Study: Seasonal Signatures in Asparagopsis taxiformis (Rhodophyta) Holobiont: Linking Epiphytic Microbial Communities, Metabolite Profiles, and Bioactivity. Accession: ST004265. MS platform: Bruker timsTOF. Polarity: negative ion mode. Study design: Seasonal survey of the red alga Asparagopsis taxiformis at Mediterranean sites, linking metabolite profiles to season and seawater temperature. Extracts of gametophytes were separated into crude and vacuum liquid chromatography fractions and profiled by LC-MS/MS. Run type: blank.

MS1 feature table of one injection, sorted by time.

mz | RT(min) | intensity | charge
154.9475 | 7.89 | 1.2e3 | -
367.1639 | 7.91 | 1.3e3 | -
354.8611 | 7.91 | 1.2e3 | -
416.8995 | 7.93 | 1.2e3 | -
405.1563 | 7.95 | 1.2e3 | -
119.9472 | 7.95 | 1.1e3 | -
221.1551 | 8.06 | 1.2e3 | -
345.2836 | 8.06 | 1.2e3 | -
222.9158 | 8.19 | 1.1e3 | -
641.1765 | 8.28 | 1.5e3 | -
221.1551 | 8.28 | 1.4e3 | -
354.8598 | 8.28 | 1.2e3 | -
248.8956 | 8.30 | 1.1e3 | -
469.2874 | 8.32 | 1.3e3 | -
345.2832 | 8.34 | 1.2e3 | -
429.2141 | 8.45 | 1.3e3 | -
470.2432 | 8.52 | 1.5e3 | -
367.1674 | 8.61 | 1.2e3 | -
261.0605 | 8.61 | 1.2e3 | -
370.2839 | 8.69 | 1.3e3 | -
889.5897 | 8.72 | 1.4e3 | -
447.2578 | 8.72 | 1.4e3 | -
527.1999 | 8.74 | 1.5e3 | -
466.2267 | 8.87 | 1.4e3 | -
411.2921 | 8.87 | 1.1e3 | -
397.2762 | 8.92 | 1.5e3 | -
448.2422 | 8.96 | 1.1e3 | -
411.2591 | 9.01 | 1.5e3 | -
425.1858 | 9.01 | 1.5e3 | -
804.5010 | 9.01 | 1.4e3 | -
367.1631 | 9.04 | 1.5e3 | -
387.2477 | 9.04 | 1.3e3 | -
488.2577 | 9.07 | 1.6e3 | -
536.2954 | 9.29 | 1.5e3 | -
697.6542 | 9.29 | 1.4e3 | -
405.0377 | 9.29 | 1.3e3 | -
411.1706 | 9.35 | 1.1e3 | -
471.2717 | 9.42 | 1.5e3 | -
511.2602 | 9.47 | 1.2e3 | -
718.6078 | 9.67 | 1.4e3 | -
555.3104 | 9.89 | 1.3e3 | -
669.3231 | 9.92 | 1.4e3 | -
694.2704 | 9.94 | 1.3e3 | -
631.2898 | 9.96 | 1.3e3 | -
421.1494 | 10.01 | 1.4e3 | -
383.1751 | 10.04 | 1.5e3 | -
100.9339 | 10.04 | 1.4e3 | -
221.1551 | 10.04 | 1.4e3 | -
294.1797 | 10.04 | 1.4e3 | -
677.2809 | 10.09 | 1.2e3 | -
411.1701 | 10.15 | 1.5e3 | -
736.2908 | 10.36 | 1.4e3 | -
221.1550 | 10.52 | 1.6e3 | -
860.5045 | 10.52 | 1.5e3 | -
927.3849 | 10.58 | 1.3e3 | -
585.5289 | 10.64 | 1.5e3 | -
816.5312 | 10.68 | 1.4e3 | -
732.4397 | 10.71 | 1.4e3 | -
667.3141 | 10.71 | 1.1e3 | -
733.4358 | 10.74 | 1.5e3 | -
311.1690 | 10.74 | 1.5e3 | -
658.5638 | 10.74 | 1.5e3 | -
625.4001 | 10.74 | 1.5e3 | -
659.3792 | 10.74 | 1.2e3 | -
705.4766 | 10.77 | 1.3e3 | -
719.6770 | 10.77 | 1.3e3 | -
724.6460 | 10.77 | 1.2e3 | -
115.0764 | 10.77 | 1.2e3 | -
867.5381 | 10.77 | 1.2e3 | -
691.2858 | 10.80 | 1.6e3 | -
680.4779 | 10.80 | 1.5e3 | -
671.2973 | 10.80 | 1.5e3 | -
874.5189 | 10.80 | 1.5e3 | -
523.3393 | 10.80 | 1.4e3 | -
469.2876 | 10.80 | 1.3e3 | -
531.3735 | 10.80 | 1.3e3 | -
591.4309 | 10.80 | 1.2e3 | -
868.5064 | 10.80 | 1.2e3 | -
365.2190 | 10.83 | 1.4e3 | -
703.5456 | 10.83 | 1.4e3 | -
117.9289 | 10.83 | 1.4e3 | -
725.4555 | 10.83 | 1.3e3 | -
844.4834 | 10.86 | 1.4e3 | -
757.5268 | 10.86 | 1.4e3 | -
421.2811 | 10.86 | 1.3e3 | -
253.0933 | 10.86 | 1.0e3 | -
171.1394 | 10.90 | 1.5e3 | -
612.3853 | 10.90 | 1.5e3 | -
605.4464 | 10.90 | 1.3e3 | -
755.4267 | 10.92 | 1.3e3 | -
779.5719 | 10.94 | 1.5e3 | -
644.5267 | 10.94 | 1.5e3 | -
747.5390 | 10.94 | 1.5e3 | -
143.1081 | 10.94 | 1.3e3 | -
749.5444 | 10.97 | 1.3e3 | -
645.5163 | 10.99 | 1.5e3 | -
736.5298 | 10.99 | 1.5e3 | -
741.6444 | 10.99 | 1.4e3 | -
867.4979 | 11.02 | 1.5e3 | -
609.5933 | 11.02 | 1.4e3 | -
196.8430 | 11.02 | 1.3e3 | -
425.1859 | 11.02 | 1.3e3 | -
469.2871 | 11.02 | 1.2e3 | -
665.4891 | 11.05 | 1.5e3 | -
368.3622 | 11.05 | 1.3e3 | -
738.4724 | 11.07 | 1.6e3 | -
325.1845 | 11.10 | 1.6e3 | -
666.3043 | 11.10 | 1.5e3 | -
975.4004 | 11.10 | 1.4e3 | -
332.2927 | 11.10 | 1.3e3 | -
456.2711 | 11.12 | 1.5e3 | -
502.4186 | 11.14 | 1.2e3 | -
292.8921 | 11.18 | 1.2e3 | -
686.5945 | 11.18 | 1.2e3 | -
585.5303 | 11.24 | 1.4e3 | -
668.2380 | 11.42 | 1.5e3 | -
488.2589 | 11.44 | 1.4e3 | -
156.9435 | 11.60 | 1.5e3 | -
184.8637 | 11.66 | 1.3e3 | -
320.8812 | 11.68 | 1.4e3 | -
298.8793 | 11.69 | 1.6e3 | -
276.8751 | 11.69 | 1.5e3 | -
198.8937 | 11.73 | 1.4e3 | -
304.8592 | 11.74 | 1.5e3 | -
805.5043 | 11.80 | 1.3e3 | -
368.8370 | 11.81 | 1.6e3 | -
130.9518 | 11.81 | 1.4e3 | -
410.8235 | 11.83 | 1.5e3 | -
450.8316 | 11.89 | 1.5e3 | -
328.8897 | 11.96 | 1.4e3 | -
608.7920 | 12.00 | 1.5e3 | -
668.7690 | 12.00 | 1.5e3 | -
714.7577 | 12.00 | 1.4e3 | -
747.7443 | 12.00 | 1.3e3 | -
436.8378 | 12.03 | 1.5e3 | -
946.6652 | 12.03 | 1.3e3 | -
740.7416 | 12.05 | 1.4e3 | -
418.8519 | 12.07 | 1.4e3 | -
743.7446 | 12.07 | 1.3e3 | -
687.7607 | 12.07 | 1.2e3 | -
630.7820 | 12.11 | 1.3e3 | -
754.7356 | 12.11 | 1.2e3 | -
584.7958 | 12.13 | 1.5e3 | -
788.7358 | 12.13 | 1.3e3 | -
799.7285 | 12.15 | 1.5e3 | -
322.8907 | 12.15 | 1.3e3 | -
735.7548 | 12.15 | 1.3e3 | -
970.6829 | 12.15 | 1.3e3 | -
852.7147 | 12.15 | 1.2e3 | -
864.7183 | 12.15 | 1.2e3 | -
682.7711 | 12.17 | 1.6e3 | -
707.7696 | 12.17 | 1.3e3 | -
670.7590 | 12.19 | 1.5e3 | -
768.7379 | 12.19 | 1.5e3 | -
686.7778 | 12.19 | 1.3e3 | -
613.3002 | 12.20 | 1.5e3 | 2
648.7694 | 12.20 | 1.5e3 | -
414.8642 | 12.20 | 1.4e3 | -
844.7228 | 12.20 | 1.2e3 | -
654.7886 | 12.22 | 1.5e3 | -
478.8317 | 12.22 | 1.4e3 | -
785.7368 | 12.22 | 1.4e3 | -
458.9107 | 12.24 | 1.4e3 | -
409.8580 | 12.24 | 1.1e3 | -
573.8087 | 12.25 | 1.5e3 | -
715.7577 | 12.25 | 1.5e3 | -
453.8522 | 12.25 | 1.3e3 | -
340.8999 | 12.25 | 1.2e3 | -
184.9681 | 12.29 | 1.5e3 | -
441.8654 | 12.31 | 1.2e3 | -
437.8607 | 12.31 | 1.1e3 | -
637.7780 | 12.32 | 1.5e3 | -
189.9430 | 12.34 | 1.3e3 | -
608.7928 | 12.34 | 1.2e3 | -
376.8686 | 12.37 | 1.6e3 | -
520.8244 | 12.39 | 1.4e3 | -
476.8361 | 12.41 | 1.4e3 | -
585.7907 | 12.41 | 1.1e3 | -
372.8655 | 12.44 | 1.4e3 | -
176.8955 | 12.44 | 1.4e3 | -
311.8934 | 12.51 | 1.4e3 | -
638.7716 | 12.53 | 1.3e3 | -
255.2338 | 12.53 | 1.1e3 | -
392.8629 | 12.55 | 1.3e3 | -
429.8484 | 12.55 | 1.1e3 | -
450.8368 | 12.61 | 1.5e3 | -
255.2329 | 12.68 | 1.5e3 | -
172.9583 | 12.70 | 1.4e3 | -
291.8962 | 12.73 | 1.4e3 | -
450.8392 | 12.91 | 1.3e3 | -
255.2332 | 12.99 | 1.5e3 | -
330.8802 | 13.28 | 1.1e3 | -
264.9267 | 13.35 | 1.2e3 | -
528.8032 | 13.35 | 1.2e3 | -
520.8156 | 13.42 | 1.3e3 | -
134.9734 | 13.42 | 1.2e3 | -
414.8516 | 13.44 | 1.3e3 | -
436.8425 | 13.47 | 1.5e3 | -
540.8137 | 13.49 | 1.4e3 | -
262.9078 | 13.49 | 1.4e3 | -
384.8762 | 13.51 | 1.3e3 | -
246.9308 | 13.54 | 1.3e3 | -
562.8018 | 13.54 | 1.2e3 | -
361.8687 | 13.56 | 1.3e3 | -
306.8981 | 13.57 | 1.4e3 | -
556.8028 | 13.57 | 1.4e3 | -
401.8706 | 13.59 | 1.5e3 | -
470.8390 | 13.61 | 1.4e3 | -
392.8568 | 13.61 | 1.1e3 | -
408.8560 | 13.63 | 1.5e3 | -
375.8707 | 13.64 | 1.6e3 | -
160.9496 | 13.68 | 1.3e3 | -
321.0816 | 13.72 | 1.4e3 | -
184.9682 | 13.74 | 1.5e3 | -
397.8601 | 13.83 | 1.5e3 | -
410.8256 | 13.83 | 1.3e3 | -
178.9034 | 14.05 | 1.5e3 | -
146.9661 | 14.06 | 1.4e3 | -
458.8277 | 14.08 | 1.3e3 | -
236.1056 | 14.20 | 1.5e3 | -
367.1654 | 14.27 | 1.3e3 | -
405.1570 | 14.29 | 1.4e3 | -
343.2681 | 14.37 | 1.3e3 | -
449.2949 | 14.41 | 1.4e3 | -
678.5524 | 14.41 | 1.1e3 | -
443.1418 | 14.44 | 1.5e3 | -
419.1516 | 14.44 | 1.2e3 | -
489.2690 | 14.46 | 1.5e3 | -
495.3677 | 14.48 | 1.5e3 | -
587.3407 | 14.49 | 1.3e3 | -
221.1548 | 14.49 | 1.3e3 | -
617.4829 | 14.51 | 1.2e3 | -
475.3864 | 14.53 | 1.5e3 | -
679.5488 | 14.58 | 1.2e3 | -
134.8948 | 14.67 | 1.5e3 | -
236.1058 | 14.69 | 1.2e3 | -
535.2121 | 14.70 | 1.1e3 | -
368.8373 | 14.76 | 1.2e3 | -
120.9489 | 14.87 | 1.5e3 | -
